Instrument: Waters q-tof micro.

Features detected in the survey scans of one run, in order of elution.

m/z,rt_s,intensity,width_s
1017.873,529,2.0e3,1
776.729,530,2.4e3,3
537.522,530,2.2e3,3
899.796,530,1.4e3,5
1009.844,530,2.9e3,3
829.762,530,2.2e3,2
861.757,530,2.1e3,3
1034.858,530,2.8e3,6
828.758,531,2.4e3,2
1017.885,531,3.5e3,3
991.867,531,1.1e4,4
1027.935,531,3.6e3,3
1064.950,531,2.3e3,2
1012.927,531,9.4e3,4
1007.841,531,8.7e3,4
875.704,531,1.9e3,2
916.874,531,1.8e3,2
1001.921,532,5.7e3,3
854.774,532,5.4e3,2
1117.991,532,3.2e3,4
1033.855,532,3.1e3,7
1018.890,532,2.2e3,4
984.832,532,1.6e3,3
1066.959,532,1.5e3,3
1143.008,532,2.0e3,8
955.791,532,1.7e3,1
981.825,532,1.2e4,4
989.912,532,2.3e3,1
1116.990,532,3.9e3,4
1111.903,532,2.3e3,3
1095.929,532,2.2e3,3
1043.895,532,1.8e3,4
1090.974,533,5.5e3,4
1039.944,533,4.1e3,7
1144.006,533,1.7e3,6
1064.959,533,4.9e3,5
993.864,533,1.8e3,3
1069.914,533,2.0e3,5
1096.937,533,1.9e3,3
1059.862,533,1.6e3,4
1119.012,533,1.5e3,1
1066.966,533,1.4e3,5
1017.880,533,2.5e3,5
1121.945,533,1.9e3,4
955.809,533,7.8e3,4
1038.941,533,4.8e3,7
939.834,534,8.1e3,4
1065.960,534,3.4e3,6
992.861,534,2.3e3,2
1085.887,534,2.1e3,5
936.886,534,5.1e3,4
975.909,534,3.8e3,7
1070.918,534,1.5e3,4
722.509,535,1.8e3,6
367.335,535,1.7e3,3
913.819,536,6.7e3,2
929.794,536,6.0e3,3
949.889,536,3.0e3,2
1000.924,536,2.6e3,3
1043.899,536,2.1e3,3
1059.873,536,2.2e3,8
1005.884,536,1.5e3,1
1170.029,537,1.5e3,3
974.912,537,4.0e3,5
301.141,537,1.6e3,3
939.818,537,1.8e3,2
995.840,538,2.1e3,3
1169.015,538,1.6e3,8
918.883,538,1.6e3,5
1065.962,539,1.5e3,5
979.860,539,1.6e3,3
913.802,539,2.9e3,3
969.823,539,1.8e3,4
953.837,539,1.7e3,2
933.898,539,1.4e3,3
892.869,540,3.0e3,4
948.896,540,3.7e3,4
897.822,540,2.6e3,4
949.891,540,2.2e3,3
953.854,540,1.7e3,3
1039.938,540,1.6e3,3
1021.896,540,1.7e3,1
778.743,541,2.0e3,2
872.807,541,3.6e3,3
922.879,541,2.2e3,5
907.876,541,2.1e3,2
871.810,541,5.7e3,2
887.780,541,4.5e3,2
593.585,541,3.6e3,3
1124.977,541,3.0e3,1
849.834,541,2.3e3,2
949.880,541,1.7e3,2
1098.973,541,1.4e3,2
866.854,542,7.6e3,2
849.823,542,1.6e3,2
565.554,542,1.6e3,3
1019.898,542,7.2e3,3
1035.872,542,5.3e3,4
1097.945,542,4.0e3,4
1055.968,542,2.9e3,3
1045.914,542,2.5e3,5
1061.889,542,2.2e3,3
1114.932,542,2.0e3,1
949.901,542,1.4e3,1
1123.962,542,4.8e3,3
752.727,542,2.6e3,3
1149.971,542,2.2e3,4
1122.011,542,1.5e3,3
1145.022,542,6.6e3,3
861.745,542,4.2e3,2
908.824,542,2.6e3,3
830.770,542,1.6e3,2
1119.006,543,1.2e4,3
1040.957,543,7.1e3,4
1113.921,543,2.9e3,3
1139.935,543,2.5e3,4
1165.950,543,1.7e3,4
960.825,543,1.5e3,4
1161.037,543,1.4e3,4
1092.989,543,1.1e4,4
1066.973,543,8.1e3,3
877.719,543,3.8e3,3
1029.953,543,4.8e3,3
1124.963,543,2.8e3,3
1009.855,543,8.2e3,4
887.764,543,4.9e3,3
1121.013,543,4.2e3,3
1017.954,543,2.7e3,4
1099.955,543,1.6e3,4
1116.984,543,1.5e3,4
1071.929,543,2.5e3,4
1140.936,543,2.2e3,5
1046.911,543,1.6e3,4
1150.989,543,1.5e3,4
903.736,544,4.8e3,2
1087.905,544,2.5e3,4
1171.038,544,2.5e3,5
965.915,544,2.0e3,3
1011.847,545,1.7e3,3
664.456,545,2.2e3,7
1088.902,545,1.5e3,4
967.867,545,9.9e3,4
983.841,545,8.2e3,3
1003.941,545,3.6e3,7
977.922,546,2.2e3,2
936.895,547,1.2e4,2
957.826,547,4.4e3,3
941.851,547,4.0e3,2
1028.963,547,1.8e3,5
1023.876,548,1.7e3,1
301.143,548,1.4e3,2
1093.992,548,1.9e3,4
981.880,549,1.5e3,4
997.858,550,1.5e3,4
1007.893,550,1.4e3,3
326.379,550,1.5e3,9
920.902,551,2.6e3,5
925.849,551,1.5e3,3
976.928,551,3.9e3,4
1141.941,551,2.1e3,1
977.927,551,4.1e3,4
1174.056,552,3.0e3,5
1141.953,552,3.5e3,4
1125.978,552,3.7e3,5
1167.964,552,2.4e3,4
894.885,552,1.9e3,3
1063.907,552,3.5e3,4
1173.053,552,3.5e3,6
1038.901,552,2.5e3,1
1075.937,552,1.6e3,6
1147.037,553,8.6e3,4
1048.935,553,3.2e3,5
1068.990,553,1.1e4,4
1073.947,553,3.5e3,5
1084.006,553,1.7e3,3
895.882,553,1.5e3,2
1043.977,553,1.1e4,4
1089.918,553,2.8e3,4
1115.926,553,2.6e3,4
1090.937,553,1.5e3,2
1095.007,553,1.2e4,3
1047.930,553,4.8e3,4
1099.964,553,3.8e3,3
1038.893,553,3.7e3,5
1049.931,553,1.5e3,2
1070.997,553,3.4e3,3
1063.894,553,3.1e3,3
1151.985,553,2.4e3,4
1021.914,554,8.2e3,4
1044.981,554,5.3e3,4
1065.901,554,1.4e3,2
1175.054,554,1.4e3,3
1037.888,554,5.5e3,4
664.457,554,2.9e3,35
1074.944,554,2.8e3,4
1100.963,554,2.8e3,4
867.781,554,1.8e3,2
1199.071,554,1.5e3,5
868.797,554,2.3e3,1
1145.023,554,2.5e3,3
858.806,554,8.3e3,2
1057.986,554,3.0e3,7
889.777,555,9.5e3,2
905.753,555,8.6e3,2
867.796,555,2.1e3,3
1200.076,555,1.5e3,4
936.855,555,3.2e3,2
1019.968,555,2.6e3,4
1119.008,555,2.5e3,2
1031.973,555,3.2e3,6
780.761,555,2.7e3,3
894.823,555,1.9e3,2
893.808,555,1.8e3,3
1012.876,555,4.4e3,3
915.793,556,7.0e3,3
931.767,556,6.0e3,3
1084.002,556,1.5e3,2
995.900,556,9.9e3,3
1013.876,556,1.8e3,2
993.938,556,1.8e3,2
1011.873,556,6.4e3,3
1071.007,556,1.4e3,1
1109.022,556,1.6e3,5
1056.984,557,2.1e3,3
1100.957,557,1.5e3,3
969.883,557,5.7e3,2
985.857,557,4.0e3,2
326.378,557,1.7e3,11
1005.955,557,2.3e3,4
1083.002,557,1.5e3,4
1030.974,558,3.4e3,3
239.151,558,1.6e3,4
1126.986,558,1.5e3,1
1051.907,559,1.4e3,3
948.935,560,1.8e3,4
288.922,560,1.4e3,7
1075.943,560,1.8e3,1
181.036,560,1.6e3,12
1169.972,561,1.6e3,3
1144.968,561,2.5e3,4
1065.912,561,1.6e3,1
953.887,561,1.4e3,4
1149.054,561,6.0e3,7
1117.954,562,4.8e3,4
1169.982,562,2.6e3,4
1128.995,562,2.5e3,5
1154.003,562,2.1e3,3
1175.068,562,3.3e3,6
1112.035,562,2.4e3,7
978.943,562,1.8e3,3
1091.934,562,5.4e3,4
1143.966,562,3.1e3,5
1123.038,562,9.0e3,5
1075.961,562,8.1e3,3
1127.995,562,3.1e3,4
1101.977,562,4.9e3,4
1138.051,563,1.7e3,5
1049.947,563,9.3e3,3
1112.021,563,2.0e3,3
1065.921,563,7.0e3,3
1087.022,563,2.3e3,7
1173.063,563,1.7e3,1
1077.973,564,2.1e3,2
301.141,564,1.7e3,13
1067.918,564,1.8e3,2
664.450,565,2.2e3,2
1025.940,565,1.7e3,3
1147.043,565,1.7e3,3
933.784,565,6.6e3,3
1039.903,565,3.9e3,4
917.810,565,6.8e3,2
860.821,565,3.8e3,2
891.796,565,3.7e3,2
895.830,565,2.0e3,3
1023.930,565,5.1e3,3
907.767,565,4.0e3,3
895.822,565,2.0e3,3
721.507,566,4.1e3,76
908.767,566,3.1e3,2
1065.903,566,1.6e3,2
943.823,566,2.8e3,3
960.805,566,2.2e3,3
1113.050,566,1.6e3,1
430.916,566,1.4e3,3
1085.020,566,4.3e3,4
959.796,566,2.8e3,3
992.958,567,9.4e3,2
1013.891,567,2.6e3,2
997.918,567,3.0e3,2
1105.951,567,1.4e3,2
1089.974,567,1.8e3,3
1175.048,567,1.5e3,1
1059.004,568,5.1e3,3
1080.934,568,1.5e3,2
1063.962,568,2.1e3,3
1154.995,568,1.6e3,1
102.128,569,2.4e3,13
1032.992,569,2.0e3,4
370.356,569,2.1e3,2
976.964,570,2.1e3,2
1130.994,570,1.8e3,2
1156.021,570,1.6e3,7
1130.010,570,3.9e3,4
1152.073,570,3.6e3,5
1140.063,571,2.8e3,3
1173.002,571,1.6e3,3
1125.053,571,1.1e4,4
1103.994,571,9.6e3,4
1106.001,571,3.6e3,3
1145.983,571,3.5e3,5
1178.085,571,2.0e3,3
1119.967,571,8.0e3,3
1151.067,571,4.0e3,8
1131.014,571,2.8e3,4
1157.028,571,1.7e3,5
1149.010,571,1.5e3,1
1104.998,571,7.9e3,3
1115.050,572,3.0e3,3
1048.998,572,2.3e3,1
1077.977,573,1.1e4,3
1093.952,573,9.5e3,3
950.939,573,1.7e3,2
1051.960,574,5.4e3,3
1067.936,574,4.3e3,3
181.036,574,1.6e3,5
1178.074,574,1.6e3,2
1177.083,574,2.7e3,8
962.821,575,1.6e3,3
1114.049,575,3.6e3,6
914.869,576,1.1e4,3
940.883,576,8.6e3,2
909.784,576,2.6e3,3
919.823,576,2.4e3,2
326.378,576,1.5e3,8
893.806,576,2.6e3,2
888.853,576,8.3e3,3
1020.989,576,4.7e3,2
966.897,576,3.8e3,2
935.794,576,2.8e3,3
961.819,576,2.4e3,2
945.839,576,1.8e3,3
862.838,576,4.7e3,2
1113.053,576,3.7e3,3
1025.941,576,1.7e3,2
867.790,576,1.5e3,2
1087.035,576,5.9e3,2
1091.998,576,2.2e3,3
894.820,576,1.5e3,1
1031.010,577,1.6e3,3
836.819,577,3.1e3,2
1062.019,577,2.7e3,3
186.222,577,1.8e3,24
857.749,577,1.6e3,2
1158.031,578,1.8e3,2
1004.994,578,1.7e3,3
1179.100,579,1.8e3,5
1153.082,579,4.7e3,5
1132.026,580,6.3e3,4
1147.999,580,4.8e3,4
1168.090,580,2.0e3,3
1121.983,581,8.1e3,3
1174.010,581,1.7e3,5
301.143,581,1.6e3,3
1106.007,581,1.0e4,3
1142.075,581,2.9e3,3
362.927,581,1.7e3,17
1143.080,581,2.0e3,3
1079.991,582,5.4e3,3
1095.969,582,4.7e3,2
1116.064,582,1.8e3,2
195.122,584,1.5e3,18
1101.037,584,1.8e3,1
1115.065,585,1.9e3,3
362.923,585,1.6e3,1
968.919,585,1.6e3,2
326.380,585,1.5e3,5
942.895,585,2.1e3,3
1102.058,586,1.8e3,1
895.821,586,1.6e3,2
181.035,586,1.5e3,8
912.801,586,1.5e3,3
890.870,586,6.8e3,2
1059.043,586,2.8e3,2
916.885,586,2.8e3,4
1089.044,586,1.7e3,2
1064.000,586,1.7e3,3
864.853,587,9.0e3,2
1037.976,587,1.5e3,2
885.779,587,3.4e3,2
869.811,587,2.9e3,2
1181.106,587,1.4e3,3
885.785,587,3.2e3,2
1033.030,587,3.0e3,3
865.856,587,5.3e3,3
301.140,587,1.9e3,6
1155.100,588,6.0e3,3
1160.057,588,2.6e3,4
430.913,588,1.7e3,7
1176.026,588,1.9e3,3
1129.085,589,9.3e3,3
